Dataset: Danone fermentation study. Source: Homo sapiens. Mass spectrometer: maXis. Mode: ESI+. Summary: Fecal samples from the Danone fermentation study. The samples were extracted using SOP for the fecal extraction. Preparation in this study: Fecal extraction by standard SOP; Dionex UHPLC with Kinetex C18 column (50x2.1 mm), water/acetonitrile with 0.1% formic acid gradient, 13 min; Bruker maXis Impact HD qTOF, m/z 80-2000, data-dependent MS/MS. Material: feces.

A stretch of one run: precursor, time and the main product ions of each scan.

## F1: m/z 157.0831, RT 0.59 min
* 93.032 (5)
* 97.065 (7)
* 99.041 (5)
* 111.066 (6)
* 113.962 (7)
* 121.068 (7)
* 125.001 (5)
* 126.954 (4)
* 127.041 (8)
* 128.953 (6)
* 133.088 (7)
* 139.052 (6)
* 139.073 (6)
* 145.054 (5)
* 145.893 (4)
* 157.081 (100)

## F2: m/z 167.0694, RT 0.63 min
* 81.070 (12)
* 84.960 (16)
* 93.057 (10)
* 100.987 (6)
* 105.034 (12)
* 105.127 (8)
* 112.046 (14)
* 113.964 (10)
* 114.034 (9)
* 116.964 (8)
* 120.080 (8)
* 121.099 (9)
* 123.043 (6)
* 124.084 (9)
* 125.985 (6)
* 138.991 (6)
* 143.993 (10)
* 149.061 (8)
* 152.046 (17)
* 158.010 (6)
* 163.031 (5)
* 167.071 (100)

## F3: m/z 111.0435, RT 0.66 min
* 87.005 (7)
* 96.010 (9)
* 96.103 (6)
* 97.009 (8)
* 99.013 (15)
* 105.011 (6)
* 111.042 (100)

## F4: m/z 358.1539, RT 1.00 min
* 81.032 (8)
* 103.040 (8)
* 105.035 (12)
* 149.057 (8)
* 162.095 (7)
* 163.076 (100)
* 171.139 (7)
* 178.089 (8)
* 183.097 (13)
* 199.061 (16)
* 206.064 (8)
* 217.073 (30)
* 234.066 (7)
* 243.095 (9)
* 245.070 (42)
* 263.016 (9)
* 263.076 (40)
* 278.144 (7)
* 285.096 (9)
* 323.019 (8)
* 340.123 (10)
* 347.118 (7)

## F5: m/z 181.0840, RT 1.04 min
* 98.991 (6)
* 105.040 (5)
* 110.014 (7)
* 113.985 (5)
* 139.108 (3)
* 157.977 (5)
* 162.085 (7)
* 168.088 (5)
* 171.087 (9)
* 181.082 (100)

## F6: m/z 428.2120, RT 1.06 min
* 82.073 (7)
* 105.032 (17)
* 114.090 (100)
* 115.095 (11)
* 136.064 (7)
* 149.059 (24)
* 167.078 (8)
* 199.065 (12)
* 243.033 (9)
* 244.004 (7)
* 247.043 (9)
* 267.113 (6)
* 279.092 (8)
* 281.101 (6)
* 315.033 (5)
* 316.146 (8)
* 326.018 (10)
* 329.134 (10)
* 329.179 (9)
* 331.171 (8)
* 332.760 (7)
* 348.110 (10)

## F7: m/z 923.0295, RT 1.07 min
* 175.989 (14)
* 229.921 (13)
* 245.938 (9)
* 247.934 (29)
* 248.919 (7)
* 250.913 (22)
* 319.928 (13)
* 321.929 (35)
* 329.978 (7)
* 337.106 (7)
* 339.936 (8)
* 342.929 (8)
* 433.941 (13)
* 451.955 (8)
* 453.952 (19)
* 545.953 (10)
* 565.963 (50)
* 655.967 (8)
* 677.975 (68)
* 678.984 (20)
* 789.992 (100)
* 791.004 (9)

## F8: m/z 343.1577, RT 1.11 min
* 102.094 (5)
* 105.033 (26)
* 132.100 (2)
* 149.063 (2)
* 163.040 (5)
* 163.074 (100)
* 163.965 (2)
* 164.077 (16)
* 181.086 (4)
* 182.084 (4)
* 183.097 (3)
* 219.080 (2)
* 221.135 (2)
* 233.077 (6)
* 249.010 (3)
* 251.049 (3)
* 263.077 (3)
* 264.100 (3)
* 267.032 (3)
* 298.979 (2)
* 319.121 (2)
* 332.105 (2)

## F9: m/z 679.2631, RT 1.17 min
* 176.982 (3)
* 337.105 (45)
* 338.111 (10)
* 339.109 (4)
* 356.072 (3)
* 365.136 (100)
* 366.082 (2)
* 366.139 (14)
* 367.137 (4)
* 396.918 (2)
* 401.071 (3)
* 419.399 (3)
* 435.068 (2)
* 443.717 (2)
* 458.161 (3)
* 472.979 (3)
* 507.501 (3)
* 515.958 (2)
* 518.925 (2)
* 537.436 (3)
* 546.462 (2)
* 566.266 (2)

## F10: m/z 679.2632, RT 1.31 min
* 139.043 (3)
* 164.189 (2)
* 253.064 (2)
* 277.029 (2)
* 280.135 (2)
* 283.025 (2)
* 328.814 (2)
* 333.221 (2)
* 337.105 (58)
* 338.103 (7)
* 365.137 (100)
* 366.147 (14)
* 367.141 (3)
* 372.954 (2)
* 413.759 (2)
* 443.821 (2)
* 448.458 (2)
* 520.042 (2)
* 523.081 (2)
* 532.484 (2)
* 589.933 (2)
* 622.479 (2)

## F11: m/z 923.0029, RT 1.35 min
* 245.938 (8)
* 246.920 (4)
* 247.931 (16)
* 319.931 (8)
* 321.930 (15)
* 339.940 (4)
* 341.938 (7)
* 433.940 (9)
* 453.944 (5)
* 543.964 (4)
* 545.959 (8)
* 563.960 (4)
* 565.961 (16)
* 566.955 (5)
* 657.960 (9)
* 677.980 (29)
* 678.992 (5)
* 769.987 (6)
* 789.993 (54)
* 791.006 (6)
* 807.998 (4)
* 923.015 (100)

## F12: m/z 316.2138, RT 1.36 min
* 105.034 (7)
* 106.039 (1)
* 149.060 (100)
* 150.064 (10)
* 216.124 (6)
* 316.212 (11)

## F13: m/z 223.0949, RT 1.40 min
* 83.050 (7)
* 105.034 (18)
* 123.077 (5)
* 132.079 (11)
* 135.053 (13)
* 147.051 (7)
* 159.967 (6)
* 165.050 (9)
* 165.131 (16)
* 179.120 (11)
* 181.029 (8)
* 204.079 (7)
* 204.134 (8)
* 209.013 (6)
* 212.014 (8)
* 220.050 (10)
* 223.096 (100)

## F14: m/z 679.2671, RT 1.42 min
* 256.088 (2)
* 260.002 (2)
* 336.067 (2)
* 337.105 (53)
* 337.256 (2)
* 337.330 (2)
* 338.107 (15)
* 342.995 (2)
* 349.105 (2)
* 365.068 (3)
* 365.137 (100)
* 366.139 (20)
* 367.143 (3)
* 371.064 (2)
* 386.900 (2)
* 398.074 (2)
* 404.061 (2)
* 447.054 (2)
* 457.054 (2)
* 506.123 (2)
* 528.953 (2)
* 637.523 (2)

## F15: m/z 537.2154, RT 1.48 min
* 139.040 (4)
* 187.107 (2)
* 223.092 (8)
* 224.100 (3)
* 225.109 (12)
* 226.056 (3)
* 244.055 (4)
* 257.075 (3)
* 258.044 (4)
* 282.102 (3)
* 292.099 (3)
* 303.091 (5)
* 337.062 (3)
* 337.105 (100)
* 338.113 (28)
* 339.123 (2)
* 339.179 (2)
* 365.068 (3)
* 365.137 (8)
* 423.144 (2)
* 452.054 (2)
* 479.122 (4)

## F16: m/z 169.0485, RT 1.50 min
* 113.045 (5)
* 113.058 (6)
* 123.057 (5)
* 126.027 (5)
* 126.062 (6)
* 130.011 (8)
* 137.008 (6)
* 139.052 (9)
* 141.054 (12)
* 142.059 (5)
* 144.983 (9)
* 151.043 (5)
* 151.074 (11)
* 152.098 (7)
* 153.052 (7)
* 154.023 (4)
* 159.042 (7)
* 160.059 (9)
* 169.048 (100)

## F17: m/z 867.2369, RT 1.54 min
* 223.099 (10)
* 250.166 (7)
* 272.001 (7)
* 290.333 (8)
* 292.091 (24)
* 294.999 (9)
* 324.946 (8)
* 337.108 (15)
* 349.112 (7)
* 382.008 (7)
* 411.651 (9)
* 423.131 (7)
* 445.050 (9)
* 445.113 (100)
* 446.114 (25)
* 463.441 (14)
* 477.982 (8)
* 503.960 (10)
* 670.131 (7)
* 681.204 (7)
* 698.064 (8)
* 769.351 (7)

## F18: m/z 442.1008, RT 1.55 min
* 129.014 (59)
* 139.041 (94)
* 140.043 (56)
* 147.047 (52)
* 157.061 (46)
* 163.074 (57)
* 169.047 (50)
* 199.092 (46)
* 223.093 (100)
* 234.067 (70)
* 242.207 (54)
* 243.004 (59)
* 252.046 (59)
* 253.019 (56)
* 257.034 (48)
* 291.030 (52)
* 291.082 (50)
* 292.113 (67)
* 301.056 (87)
* 337.101 (93)
* 394.464 (72)
* 399.081 (50)

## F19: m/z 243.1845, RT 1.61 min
* 85.060 (5)
* 95.048 (6)
* 102.090 (18)
* 103.094 (4)
* 105.033 (4)
* 106.036 (4)
* 119.088 (5)
* 123.077 (5)
* 123.116 (5)
* 134.020 (5)
* 154.947 (6)
* 155.038 (5)
* 162.050 (4)
* 168.033 (6)
* 173.010 (5)
* 179.991 (6)
* 185.017 (3)
* 206.092 (4)
* 215.033 (9)
* 225.148 (4)
* 243.186 (100)

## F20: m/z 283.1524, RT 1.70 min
* 105.030 (12)
* 107.052 (6)
* 127.008 (5)
* 142.125 (6)
* 179.012 (6)
* 179.080 (6)
* 179.103 (5)
* 181.091 (8)
* 196.123 (6)
* 200.984 (7)
* 205.199 (5)
* 208.092 (6)
* 213.040 (5)
* 215.023 (10)
* 217.096 (5)
* 231.012 (6)
* 237.010 (9)
* 237.034 (6)
* 263.245 (9)
* 264.203 (5)
* 265.140 (15)
* 283.151 (100)

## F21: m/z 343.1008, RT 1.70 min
* 93.032 (2)
* 105.034 (29)
* 123.116 (2)
* 149.058 (4)
* 163.044 (4)
* 163.075 (100)
* 164.050 (2)
* 164.080 (16)
* 181.053 (21)
* 182.050 (2)
* 189.088 (3)
* 195.010 (3)
* 197.125 (3)
* 221.119 (2)
* 229.043 (3)
* 236.881 (4)
* 245.161 (3)
* 259.049 (4)
* 285.193 (3)
* 298.970 (4)
* 325.093 (6)
* 341.208 (3)

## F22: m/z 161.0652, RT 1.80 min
* 97.062 (7)
* 100.021 (8)
* 139.051 (18)
* 141.093 (7)
* 143.064 (10)
* 146.029 (6)
* 161.065 (100)

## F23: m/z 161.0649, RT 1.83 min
* 105.030 (4)
* 113.962 (4)
* 115.051 (5)
* 117.057 (4)
* 118.942 (4)
* 124.989 (4)
* 136.051 (4)
* 138.055 (5)
* 139.050 (20)
* 145.060 (4)
* 146.015 (7)
* 147.036 (9)
* 148.059 (18)
* 161.066 (100)

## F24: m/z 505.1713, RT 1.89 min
* 151.047 (11)
* 163.031 (8)
* 169.012 (8)
* 183.076 (12)
* 185.074 (8)
* 189.066 (8)
* 203.051 (42)
* 226.984 (10)
* 290.013 (8)
* 325.109 (21)
* 334.100 (11)
* 337.100 (16)
* 338.101 (8)
* 347.082 (8)
* 399.862 (14)
* 409.967 (8)
* 420.006 (8)
* 434.075 (8)
* 443.188 (8)
* 449.129 (8)
* 503.155 (14)
* 505.170 (100)

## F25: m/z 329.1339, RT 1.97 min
* 149.061 (14)
* 161.071 (11)
* 176.094 (7)
* 179.079 (5)
* 187.086 (6)
* 189.100 (4)
* 205.099 (7)
* 207.079 (8)
* 211.073 (12)
* 221.091 (4)
* 222.093 (6)
* 226.095 (7)
* 233.090 (8)
* 253.119 (6)
* 265.118 (6)
* 279.097 (67)
* 280.101 (17)
* 283.126 (11)
* 285.104 (4)
* 299.120 (15)
* 311.128 (7)
* 329.135 (100)

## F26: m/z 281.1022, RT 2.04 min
* 98.974 (19)
* 110.978 (12)
* 153.054 (19)
* 154.062 (25)
* 177.007 (16)
* 183.067 (14)
* 185.082 (52)
* 202.030 (14)
* 219.015 (18)
* 219.066 (16)
* 219.104 (13)
* 232.060 (23)
* 235.099 (14)
* 237.030 (28)
* 259.067 (67)
* 260.088 (16)
* 263.097 (24)
* 268.071 (100)
* 269.073 (25)
* 270.010 (13)
* 277.078 (21)
* 281.102 (49)

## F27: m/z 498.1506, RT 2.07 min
* 97.027 (6)
* 115.037 (10)
* 125.057 (5)
* 133.050 (14)
* 149.062 (6)
* 153.054 (18)
* 154.058 (9)
* 170.056 (6)
* 185.081 (100)
* 186.086 (9)
* 194.059 (9)
* 197.081 (7)
* 209.080 (11)
* 227.090 (22)
* 251.125 (12)
* 252.131 (5)
* 281.101 (12)
* 317.121 (8)
* 318.122 (6)
* 347.133 (15)
* 403.096 (6)
* 498.152 (68)

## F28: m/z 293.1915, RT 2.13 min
* 81.071 (7)
* 82.074 (3)
* 85.085 (3)
* 102.091 (44)
* 123.115 (29)
* 125.120 (3)
* 128.107 (3)
* 145.051 (18)
* 146.056 (3)
* 170.058 (3)
* 171.101 (3)
* 173.124 (3)
* 193.139 (63)
* 194.140 (3)
* 202.108 (49)
* 223.091 (4)
* 228.115 (4)
* 228.161 (3)
* 237.028 (3)
* 238.074 (3)
* 274.086 (4)
* 293.191 (100)

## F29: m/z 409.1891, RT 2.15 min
* 136.936 (2)
* 163.075 (4)
* 165.056 (7)
* 174.058 (3)
* 183.097 (3)
* 208.207 (3)
* 209.132 (3)
* 229.128 (3)
* 233.124 (3)
* 235.022 (3)
* 241.091 (3)
* 243.066 (3)
* 251.124 (3)
* 286.121 (3)
* 297.040 (3)
* 329.045 (3)
* 342.055 (3)
* 355.900 (3)
* 391.197 (17)
* 402.885 (3)
* 407.190 (4)
* 409.191 (100)

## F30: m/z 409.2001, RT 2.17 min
* 147.043 (2)
* 165.053 (2)
* 182.124 (2)
* 183.097 (1)
* 200.093 (2)
* 218.064 (2)
* 219.063 (2)
* 223.089 (2)
* 278.165 (2)
* 289.123 (2)
* 294.058 (2)
* 296.075 (3)
* 296.145 (2)
* 305.028 (2)
* 341.050 (2)
* 346.985 (2)
* 365.147 (2)
* 384.897 (2)
* 391.195 (15)
* 407.124 (2)
* 407.183 (3)
* 409.202 (100)
